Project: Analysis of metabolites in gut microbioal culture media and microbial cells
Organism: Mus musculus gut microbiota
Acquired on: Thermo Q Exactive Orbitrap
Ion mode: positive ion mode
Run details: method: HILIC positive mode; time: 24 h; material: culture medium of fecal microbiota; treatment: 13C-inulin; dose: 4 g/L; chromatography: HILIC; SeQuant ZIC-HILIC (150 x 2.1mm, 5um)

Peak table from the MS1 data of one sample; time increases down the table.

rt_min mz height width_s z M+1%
8.65 198.097 1.3e6 10 - -
8.65 282.118 1.2e6 10 - -
8.65 234.053 1.1e6 13 - -
8.65 261.002 9.0e5 6 - -
8.65 260.059 7.1e5 9 - -
8.68 261.137 4.8e6 11 - -
8.68 233.106 4.6e6 14 - -
8.68 302.155 4.2e6 19 - -
8.68 229.030 4.1e6 13 - -
8.68 250.074 3.3e6 11 - -
8.68 119.045 3.2e6 9 - -
8.68 236.104 2.6e6 20 - -
8.68 318.217 2.3e6 20 - -
8.68 99.044 2.2e6 10 - -
8.68 218.048 2.1e6 13 - -
8.68 446.053 1.9e6 38 - -
8.68 275.015 1.7e6 6 - -
8.68 183.040 1.7e6 7 - -
8.68 105.978 1.7e6 10 - -
8.68 252.145 1.5e6 7 - -
8.68 261.108 1.4e6 40 - -
8.68 311.134 1.0e6 17 - -
8.68 403.182 1.0e6 11 - -
8.68 332.201 9.2e5 13 - -
8.68 300.166 8.3e5 6 - -
8.70 223.129 6.1e6 9 - -
8.70 156.048 5.7e6 10 - -
8.70 361.171 5.7e6 17 1 14
8.70 318.129 5.6e6 10 - -
8.70 161.038 5.0e6 13 - -
8.70 224.077 5.0e6 9 - -
8.70 99.092 3.6e6 16 - -
8.70 223.074 3.4e6 10 - -
8.70 193.119 3.3e6 27 - -
8.70 273.108 3.0e6 16 - -
8.70 203.037 2.6e6 9 - -
8.70 207.106 2.2e6 14 - -
8.70 142.072 2.2e6 19 - -
8.70 317.080 2.1e6 10 - -
8.70 84.045 2.0e6 7 - -
8.70 358.171 2.0e6 13 - -
8.70 284.099 1.9e6 13 - -
8.70 268.092 1.9e6 10 - -
8.70 349.164 1.7e6 7 - -
8.70 173.056 1.6e6 7 - -
8.70 213.069 1.6e6 11 - -
8.70 275.948 1.6e6 9 - -
8.70 293.134 1.6e6 9 - -
8.70 257.124 1.4e6 13 - -
8.70 190.082 1.4e6 16 - -
8.70 291.118 1.4e6 20 - -
8.70 158.154 1.2e6 16 - -
8.70 101.017 1.2e6 7 - -
8.70 407.122 1.1e6 7 - -
8.70 208.993 1.1e6 11 - -
8.70 389.112 1.0e6 7 - -
8.70 443.242 9.4e5 6 - -
8.70 222.126 8.7e5 7 - -
8.73 229.082 4.2e6 9 - -
8.73 202.053 3.2e6 9 - -
8.73 227.066 3.1e6 9 - -
8.73 239.138 2.9e6 13 - -
8.73 231.145 2.5e6 16 - -
8.73 342.165 2.2e6 11 - -
8.73 240.175 1.9e6 11 - -
8.73 206.066 1.5e6 9 - -
8.73 169.086 1.4e6 17 - -
8.73 500.228 1.2e6 81 - -
8.73 296.173 9.5e5 6 - -
8.73 310.113 8.7e5 6 - -
8.75 176.092 6.3e6 11 - -
8.75 206.093 6.1e6 9 - -
8.75 130.050 5.8e6 11 - -
8.75 476.216 5.5e6 21 - -
8.75 208.100 5.3e6 9 - -
8.75 265.103 4.7e6 9 - -
8.75 143.081 4.5e6 11 - -
8.75 357.024 4.4e6 9 - -
8.75 244.082 4.2e6 9 - -
8.75 155.093 3.8e6 10 - -
8.75 389.239 3.7e6 10 - -
8.75 203.066 3.6e6 10 - -
8.75 210.107 3.6e6 9 - -
8.75 276.002 3.6e6 10 - -
8.75 274.133 2.8e6 9 - -
8.75 212.105 2.5e6 10 - -
8.75 221.112 2.5e6 7 - -
8.75 135.084 2.4e6 13 - -
8.75 211.009 2.4e6 9 - -
8.75 248.215 2.2e6 11 - -
8.75 190.089 2.2e6 6 - -
8.75 153.077 1.9e6 6 - -
8.75 191.093 1.9e6 7 - -
8.75 188.083 1.8e6 7 - -
8.75 180.087 1.8e6 9 - -
8.75 272.089 1.8e6 11 - -
8.75 246.208 1.7e6 11 - -
8.75 138.095 1.6e6 10 - -
8.75 201.086 1.5e6 14 - -
8.75 225.117 1.5e6 14 - -
8.75 192.096 1.4e6 6 - -
8.75 150.076 1.4e6 7 - -
8.75 185.056 1.3e6 9 - -
8.75 341.182 1.3e6 13 - -
8.75 179.102 1.2e6 9 - -
8.75 448.050 1.2e6 43 - -
8.75 174.087 1.1e6 24 - -
8.75 242.124 9.8e5 17 - -
8.75 276.065 9.2e5 6 - -
8.77 213.087 6.6e6 9 - -
8.77 287.136 6.2e6 11 - -
8.77 187.108 6.0e6 11 - -
8.77 213.145 6.0e6 10 - -
8.77 152.101 5.9e6 19 - -
8.77 219.097 5.6e6 11 1 22
8.77 315.058 5.5e6 10 - -
8.77 315.187 5.0e6 10 - -
8.77 243.127 4.9e6 14 - -
8.77 137.091 4.4e6 11 - -
8.77 218.093 3.8e6 13 - -
8.77 189.086 3.6e6 10 - -
8.77 136.088 3.3e6 10 - -
8.77 247.075 2.8e6 13 - -
8.77 183.115 2.7e6 10 - -
8.77 711.068 2.6e6 44 - -
8.77 195.134 2.3e6 10 - -
8.77 231.043 2.2e6 11 - -
8.77 88.040 2.1e6 11 - -
8.77 317.145 1.8e6 10 - -
8.77 444.056 1.7e6 41 - -
8.77 202.017 1.6e6 21 - -
8.77 271.040 1.6e6 19 - -
8.77 137.082 1.6e6 9 - -
8.77 358.135 1.6e6 9 - -
8.77 256.093 1.6e6 11 - -
8.77 246.097 1.4e6 10 - -
8.77 241.082 1.4e6 23 - -
8.77 237.209 1.3e6 9 - -
8.77 106.069 1.2e6 10 - -
8.77 265.095 1.1e6 6 - -
8.77 150.022 1.1e6 16 - -
8.77 318.075 9.8e5 16 - -
8.80 313.052 6.7e6 10 - -
8.80 214.107 6.0e6 9 - -
8.80 258.108 5.7e6 10 - -
8.80 472.288 5.3e6 10 - -
8.80 216.086 5.2e6 13 1 19
8.80 122.071 5.0e6 10 - -
8.80 227.124 3.7e6 10 - -
8.80 304.143 3.7e6 13 - -
8.80 174.097 3.5e6 9 - -
8.80 258.138 3.4e6 17 - -
8.80 164.045 3.2e6 7 - -
8.80 318.057 3.1e6 9 - -
8.80 261.054 3.0e6 11 - -
8.80 291.064 2.9e6 11 - -
8.80 269.126 2.8e6 16 - -
8.80 241.111 2.5e6 14 - -
8.80 270.165 2.5e6 11 - -
8.80 264.053 2.3e6 10 - -
8.80 214.071 2.2e6 10 - -
8.80 60.056 2.0e6 21 - -
8.80 318.150 1.8e6 16 - -
8.80 186.076 1.7e6 16 - -
8.80 195.113 1.6e6 9 - -
8.80 269.992 1.6e6 10 - -
8.80 717.059 1.4e6 44 - -
8.80 384.150 1.4e6 10 - -
8.80 344.056 1.3e6 6 - -
8.80 204.117 1.3e6 14 - -
8.80 236.113 1.3e6 11 - -
8.80 436.195 1.1e6 10 - -
8.80 162.003 1.0e6 14 - -
8.80 227.102 9.4e5 58 - -
8.80 151.098 8.8e5 13 - -
8.82 175.100 6.7e6 7 - -
8.82 223.066 5.5e6 9 - -
8.82 224.069 4.8e6 9 - -
8.82 266.078 4.0e6 7 - -
8.82 245.992 3.6e6 6 - -
8.82 225.087 3.3e6 9 - -
8.82 174.058 3.0e6 10 - -
8.82 169.074 2.8e6 7 - -
8.82 275.153 2.6e6 11 - -
8.82 149.046 2.6e6 7 - -
8.82 198.076 2.5e6 14 - -
8.82 246.119 2.4e6 11 - -
8.82 145.061 2.2e6 7 - -
8.82 372.110 2.2e6 7 - -
8.82 178.181 2.1e6 13 - -
8.82 166.061 2.1e6 7 - -
8.82 303.118 1.6e6 27 - -
8.82 191.102 1.6e6 13 - -
8.82 342.129 1.6e6 7 - -
8.82 256.122 1.5e6 10 - -
8.82 241.129 1.4e6 14 - -
8.82 158.027 1.3e6 48 - -
8.82 150.049 1.3e6 9 - -
8.82 287.044 1.2e6 6 - -
8.82 286.133 1.2e6 7 - -
8.82 307.170 1.2e6 11 - -
8.82 64.782 1.1e6 6 - -
8.82 204.098 1.1e6 9 - -
8.82 311.036 1.0e6 6 - -
8.82 135.067 9.7e5 11 - -
8.82 287.069 9.0e5 9 - -
8.84 263.015 6.4e6 13 - -
8.84 253.081 5.0e6 10 - -
8.84 215.105 4.9e6 6 - -
8.84 300.998 4.9e6 7 1 25
8.84 177.033 4.5e6 46 - -
8.84 177.178 4.2e6 13 - -
8.84 228.098 4.0e6 10 - -
8.84 186.022 3.9e6 6 - -
8.84 132.011 3.8e6 13 - -
8.84 304.975 3.7e6 16 - -
8.84 314.109 3.5e6 11 - -
8.84 249.108 3.3e6 10 - -
8.84 317.995 3.2e6 11 - -
8.84 148.043 3.1e6 10 - -
8.84 156.138 3.1e6 11 - -
8.84 167.093 3.0e6 7 - -
8.84 150.086 2.9e6 7 - -
8.84 244.139 2.9e6 10 - -
8.84 190.071 2.8e6 6 - -
8.84 234.097 2.8e6 16 - -
8.84 144.065 2.7e6 11 - -
8.84 266.069 2.7e6 13 - -
8.84 228.108 2.1e6 11 - -
8.84 277.139 1.9e6 13 - -
8.84 325.051 1.8e6 7 - -
8.84 471.285 1.8e6 11 - -
8.84 238.092 1.7e6 6 - -
8.84 198.126 1.5e6 6 - -
8.84 304.150 1.5e6 9 - -
8.84 288.084 1.4e6 10 - -
8.84 227.132 1.4e6 9 - -
8.84 218.066 1.4e6 9 - -
8.84 298.103 1.3e6 9 - -
8.84 176.175 1.2e6 13 - -
8.84 183.088 1.2e6 9 - -
8.84 289.103 1.2e6 7 - -
8.84 316.113 1.1e6 7 - -
8.84 245.972 1.1e6 7 - -
8.84 277.103 9.9e5 14 - -
8.84 250.092 9.7e5 9 - -
8.84 75.100 8.7e5 50 - -
8.84 268.176 7.8e5 11 - -
8.87 74.061 6.6e6 9 - -
8.87 254.015 6.6e6 7 - -
8.87 265.030 6.0e6 10 - -
8.87 282.118 5.9e6 7 - -
8.87 252.107 5.2e6 7 - -
8.87 233.113 4.6e6 9 - -
8.87 175.071 4.1e6 7 - -
8.87 284.124 3.5e6 9 - -
8.87 273.987 3.3e6 7 - -
8.87 236.059 3.0e6 14 - -
8.87 149.023 2.9e6 6 - -
8.87 133.032 2.8e6 7 - -
8.87 236.004 2.6e6 7 - -
8.87 232.081 2.4e6 11 - -
8.87 122.027 2.4e6 11 - -
8.87 199.071 2.3e6 9 - -
8.87 288.118 2.3e6 19 - -
8.87 328.052 2.3e6 6 - -
8.87 180.077 2.3e6 10 - -
8.87 257.188 2.2e6 11 - -
8.87 234.043 2.0e6 9 - -
8.87 123.076 2.0e6 9 - -
8.87 271.092 1.9e6 10 - -
8.87 197.056 1.9e6 7 - -
8.87 220.129 1.8e6 7 - -
8.87 361.207 1.3e6 6 - -
8.87 214.082 1.3e6 7 - -
8.87 238.111 1.2e6 6 - -
8.87 255.181 1.2e6 9 - -
8.87 160.043 1.1e6 19 - -
8.87 318.159 1.1e6 9 - -
8.87 327.129 9.4e5 9 - -
8.87 249.136 8.6e5 13 - -
8.87 198.160 7.3e5 9 - -
8.89 270.073 6.2e6 10 - -
8.89 144.039 4.5e6 7 - -
8.89 224.113 3.7e6 7 - -
8.89 142.032 3.5e6 6 - -
8.89 372.207 3.3e6 7 - -
8.89 217.082 3.1e6 9 - -
8.89 262.122 2.9e6 10 - -
8.89 255.097 2.8e6 7 - -
8.89 245.113 2.8e6 9 - -
8.89 347.156 2.7e6 7 - -
8.89 190.044 2.7e6 4 - -
8.89 145.042 2.6e6 6 - -
8.89 188.037 2.6e6 4 - -
8.89 161.092 2.5e6 10 - -
8.89 493.195 2.1e6 9 - -
8.89 146.045 2.0e6 6 - -
8.89 399.198 1.8e6 11 - -
8.89 191.047 1.8e6 4 - -
8.89 247.092 1.8e6 16 - -
8.89 247.038 1.6e6 19 - -
8.89 177.069 1.4e6 6 - -
8.89 272.124 1.3e6 14 - -
8.89 243.043 1.3e6 6 - -
8.89 229.118 1.1e6 10 - -
8.89 243.097 1.1e6 13 - -
8.89 375.223 1.1e6 11 - -
8.89 236.069 1.1e6 6 - -
8.89 404.225 1.1e6 4 - -
8.89 322.170 1.1e6 4 - -
8.89 303.139 8.6e5 14 - -
8.89 439.119 8.4e5 6 - -
8.89 300.148 7.0e5 10 - -
8.92 548.237 5.6e6 10 1 22
8.92 283.077 4.8e6 14 - -
8.92 120.012 3.5e6 9 - -
8.92 202.071 2.8e6 11 - -
8.92 90.968 2.6e6 7 - -
8.92 255.170 2.3e6 11 - -
8.92 332.145 2.2e6 10 - -
8.92 291.155 2.1e6 7 - -
8.92 102.985 1.8e6 7 - -
8.92 184.060 1.6e6 7 - -
8.92 389.166 1.5e6 33 - -
8.92 235.066 1.4e6 7 - -
8.92 302.134 1.3e6 26 - -
8.92 230.011 1.3e6 7 - -
8.92 269.097 1.2e6 7 - -
8.92 76.095 1.0e6 37 - -
8.92 74.007 9.7e5 7 - -
8.92 287.157 6.6e5 7 - -
8.94 229.013 3.6e6 9 - -
8.94 227.019 3.4e6 10 - -
8.94 146.165 2.0e6 50 - -
8.94 521.190 8.8e5 10 - -
8.94 158.165 8.5e5 13 - -
8.96 162.097 2.1e6 10 - -
8.96 110.072 2.0e6 10 - -
8.96 192.042 1.0e6 7 - -
8.96 218.084 7.4e5 9 - -
8.99 114.055 5.3e6 11 1 15
8.99 117.065 4.9e6 10 - -
8.99 116.062 4.0e6 11 - -
8.99 373.182 3.2e6 10 - -
8.99 118.069 1.5e6 10 - -
8.99 225.036 1.0e6 7 - -
8.99 90.052 9.7e5 7 - -
8.99 212.105 9.4e5 7 - -
8.99 285.107 8.9e5 11 - -
8.99 252.035 8.6e5 9 - -
8.99 216.078 7.3e5 7 - -
9.01 203.139 2.7e6 19 1 14
9.01 166.053 2.5e6 9 - -
9.01 149.027 2.3e6 9 - -
9.01 219.087 9.3e5 9 - -
9.01 220.091 6.4e5 10 - -
9.03 192.077 6.5e6 9 - -
9.03 136.088 5.1e6 4 - -
9.03 121.087 4.3e6 6 - -
9.03 194.084 4.2e6 14 - -
9.03 195.088 2.3e6 9 - -
9.03 174.067 1.9e6 9 - -
9.03 228.080 9.3e5 9 - -
9.03 176.074 8.2e5 9 - -
9.03 169.097 8.1e5 31 - -
9.03 70.066 7.2e5 31 - -
9.03 177.124 7.1e5 20 - -
9.03 131.081 6.9e5 13 - -
9.03 224.128 6.4e5 214 - -
9.06 246.181 2.1e6 13 - -
9.06 83.061 1.2e6 14 - -
9.06 348.085 1.0e6 11 - -
9.06 376.171 1.0e6 23 - -
9.06 75.063 9.1e5 10 - -
9.06 196.091 8.3e5 9 - -
9.06 208.063 7.6e5 10 - -
9.06 120.084 7.0e5 10 - -
9.06 118.077 6.5e5 10 - -
9.08 148.097 4.4e6 9 - -
9.08 200.103 1.1e6 13 - -
9.08 74.079 7.6e5 10 - -
9.11 133.079 2.3e6 14 - -
9.11 637.248 1.3e6 9 1 35
9.11 216.145 8.7e5 13 - -
9.11 163.983 7.7e5 16 - -
9.11 639.255 7.3e5 9 1 56
9.11 218.150 7.2e5 14 - -
9.11 88.040 6.3e5 11 - -
9.13 275.153 4.8e6 14 - -
9.13 258.146 2.1e6 16 - -
9.15 122.072 4.7e6 4 - -
9.15 219.136 1.7e6 16 1 25
9.15 259.128 1.6e6 6 - -
9.15 217.129 1.3e6 17 - -
9.15 151.109 9.2e5 6 - -
9.15 274.140 7.1e5 27 - -
9.18 229.129 4.3e6 11 1 10
9.18 269.097 1.9e6 10 - -
9.18 197.086 7.9e5 10 - -
